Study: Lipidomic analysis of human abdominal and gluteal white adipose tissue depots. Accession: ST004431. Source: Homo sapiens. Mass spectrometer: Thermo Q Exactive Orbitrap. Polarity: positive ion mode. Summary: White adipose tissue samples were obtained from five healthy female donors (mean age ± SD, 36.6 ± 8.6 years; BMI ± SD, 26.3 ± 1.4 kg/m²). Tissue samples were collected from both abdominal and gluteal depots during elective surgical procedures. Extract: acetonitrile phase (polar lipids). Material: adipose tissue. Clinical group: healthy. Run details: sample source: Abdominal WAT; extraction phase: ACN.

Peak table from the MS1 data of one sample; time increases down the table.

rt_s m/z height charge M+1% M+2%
1756 349.2372 4.7e4 - - -
1759 675.4157 7.3e4 - - -
1759 891.7863 5.7e4 - - -
1762 252.0507 9.9e4 - - -
1762 257.1000 9.5e4 - - -
1762 325.2928 6.0e4 - - -
1762 252.2040 4.9e4 - - -
1764 273.2623 1.1e5 - - -
1764 633.8074 7.2e4 - - -
1764 537.3959 6.2e4 - - -
1764 413.2383 4.7e4 - - -
1767 601.4723 7.6e4 - - -
1767 894.8116 6.1e4 - - -
1767 255.1959 6.0e4 - - -
1767 399.3477 5.6e4 - - -
1767 472.8101 4.4e4 - - -
1770 252.1892 1.2e5 - - -
1770 478.9282 8.9e4 - - -
1770 295.2125 7.9e4 - - -
1770 307.1904 5.5e4 - - -
1770 464.8953 5.4e4 - - -
1772 742.7630 7.8e4 - - -
1772 269.1749 6.9e4 - - -
1772 559.5180 5.5e4 - - -
1772 298.2460 5.5e4 - - -
1772 267.1209 5.4e4 - - -
1772 450.3585 5.2e4 - - -
1772 769.7819 4.9e4 - - -
1775 270.2797 1.4e5 - - -
1775 286.9077 7.8e4 - - -
1775 283.1525 6.7e4 - - -
1775 336.2387 5.4e4 - - -
1775 837.7367 5.2e4 - - -
1778 253.1804 9.8e4 - - -
1778 552.1982 9.4e4 - - -
1778 283.2266 7.9e4 - - -
1778 331.2250 5.5e4 - - -
1778 313.1626 5.4e4 - - -
1778 295.1526 5.2e4 - - -
1780 255.2324 1.4e5 - - -
1780 274.8818 9.4e4 - - -
1780 654.5688 6.6e4 - - -
1780 367.2466 5.0e4 - - -
1783 891.7844 6.8e4 - - -
1783 670.5632 6.0e4 - - -
1783 305.1729 5.3e4 - - -
1786 478.8449 3.8e5 - - -
1786 268.2124 1.1e5 - - -
1786 846.4862 7.3e4 - - -
1786 291.8722 5.3e4 - - -
1786 281.2115 5.3e4 - - -
1788 437.8762 3.0e5 - - -
1788 342.8694 2.4e5 - - -
1788 269.2481 1.1e5 - - -
1791 672.7786 9.8e4 - - -
1791 532.3860 5.2e4 - - -
1794 573.8515 2.4e5 - - -
1794 674.7756 9.4e4 - - -
1794 358.2014 5.4e4 - - -
1794 301.1797 5.4e4 - - -
1794 626.5372 5.2e4 - - -
1796 412.8541 3.2e5 - - -
1796 350.3272 1.5e5 - - -
1796 270.3161 6.7e4 - - -
1796 276.8789 6.0e4 - - -
1796 456.3178 5.4e4 - - -
1796 409.2573 4.7e4 - - -
1799 469.3301 2.5e5 - - -
1799 565.8197 7.1e4 - - -
1799 481.2845 5.6e4 - - -
1799 879.7471 5.4e4 - - -
1802 646.3812 3.1e5 - - -
1802 674.4125 1.5e5 - - -
1802 381.2256 9.5e4 - - -
1802 336.2387 6.2e4 - - -
1802 493.1230 6.0e4 - - -
1802 329.3612 5.9e4 - - -
1802 341.2328 5.4e4 - - -
1804 277.1289 1.6e5 - - -
1804 531.4091 6.4e4 - - -
1804 699.5976 5.2e4 - - -
1807 410.8572 4.8e5 - - -
1807 480.8418 2.5e5 - - -
1807 336.3114 1.1e5 - - -
1807 328.2484 6.4e4 - - -
1807 251.1261 5.0e4 - - -
1810 425.2158 3.1e5 - - -
1810 563.8227 1.2e5 - - -
1810 606.7882 1.1e5 - - -
1810 585.4777 6.2e4 - - -
1810 537.3958 6.2e4 - - -
1812 592.5425 9.5e4 - - -
1812 263.2375 7.7e4 - - -
1812 767.7851 7.3e4 - - -
1812 363.1721 6.4e4 - - -
1812 835.7723 6.2e4 - - -
1812 476.9049 6.0e4 - - -
1815 267.1961 4.8e5 - - -
1815 679.3682 5.5e4 - - -
1818 291.2536 1.8e5 - - -
1818 584.5259 7.4e4 - - -
1823 553.4607 1.5e5 - - -
1823 370.2956 5.8e4 - - -
1823 701.7952 5.6e4 - - -
1825 251.0007 2.6e5 - - -
1825 551.5042 9.6e4 - - -
1825 270.2147 6.3e4 - - -
1825 876.7395 6.1e4 - - -
1825 544.8923 4.7e4 - - -
1828 372.3201 2.2e5 - - -
1828 404.3015 8.6e4 - - -
1828 260.9494 7.4e4 - - -
1828 464.8953 5.3e4 - - -
1828 464.3748 5.1e4 - - -
1831 550.2188 1.0e5 - - -
1831 325.2928 6.1e4 - - -
1831 315.1786 6.0e4 - - -
1831 353.9015 5.9e4 - - -
1831 263.1647 5.8e4 - - -
1833 571.4618 1.2e5 - - -
1833 453.3989 8.1e4 - - -
1833 701.2558 6.9e4 - - -
1833 629.5555 5.7e4 - - -
1833 430.2659 5.4e4 - - -
1836 353.2305 7.5e4 - - -
1836 711.8236 7.5e4 - - -
1836 271.1157 6.9e4 - - -
1836 307.1901 6.2e4 - - -
1839 439.8728 1.0e5 - - -
1839 810.7519 8.1e4 - - -
1839 473.3250 5.9e4 - - -
1839 774.2741 4.7e4 - - -
1841 370.1292 1.7e5 - - -
1841 293.1735 1.0e5 - - -
1841 688.5225 7.3e4 - - -
1841 504.3210 5.7e4 - - -
1841 325.2376 5.4e4 - - -
1841 803.5443 5.2e4 - - -
1841 559.5177 4.9e4 - - -
1841 582.8640 4.8e4 - - -
1844 313.2742 3.6e5 - - -
1844 832.2422 7.8e4 - - -
1844 415.2122 4.9e4 - - -
1847 736.8636 5.6e4 - - -
1849 570.4378 8.6e4 - - -
1849 408.9176 6.1e4 - - -
1849 326.3424 5.3e4 - - -
1852 687.2032 7.2e4 - - -
1852 593.5995 6.2e4 - - -
1852 310.2375 5.9e4 - - -
1852 267.1210 5.7e4 - - -
1852 395.2780 5.7e4 - - -
1852 835.7729 4.8e4 - - -
1855 396.3678 2.1e5 - - -
1855 699.7974 9.4e4 - - -
1857 455.3143 1.6e5 - - -
1857 370.2956 6.1e4 - - -
1857 409.2575 5.6e4 - - -
1860 740.7663 8.3e4 - - -
1860 362.2263 6.6e4 - - -
1860 701.7949 5.4e4 - - -
1863 891.7857 5.8e4 - - -
1863 837.7357 5.3e4 - - -
1865 488.9567 1.6e5 - - -
1865 541.4517 8.6e4 - - -
1865 333.3352 6.9e4 - - -
1865 353.9016 6.2e4 - - -
1865 698.5941 5.9e4 - - -
1865 731.8437 5.8e4 - - -
1865 303.2900 5.7e4 - - -
1865 862.7509 5.3e4 - - -
1868 319.2849 1.1e5 - - -
1868 416.3546 8.3e4 - - -
1868 474.3799 6.3e4 - - -
1868 804.8499 6.1e4 - - -
1868 336.2387 5.7e4 - - -
1871 335.2565 7.6e4 - - -
1871 261.1492 6.0e4 - - -
1873 614.8199 3.3e5 - - -
1873 709.8263 1.7e5 - - -
1873 283.2637 1.6e5 - - -
1873 554.4634 9.2e4 - - -
1873 575.8486 8.2e4 - - -
1873 277.2168 8.0e4 - - -
1873 329.1596 5.5e4 - - -
1876 273.1855 2.3e5 - - -
1876 668.8763 6.9e4 - - -
1876 358.2011 5.5e4 - - -
1879 616.8170 2.2e5 - - -
1879 421.8893 1.1e5 - - -
1879 333.3005 9.6e4 - - -
1879 367.2466 6.5e4 - - -
1879 311.1274 5.7e4 - - -
1879 779.8114 5.5e4 - - -
1881 319.2252 7.5e4 - - -
1881 353.2690 7.0e4 - - -
1881 614.9034 7.0e4 - - -
1881 601.4724 6.6e4 - - -
1881 550.4173 6.3e4 - - -
1881 537.3958 6.1e4 - - -
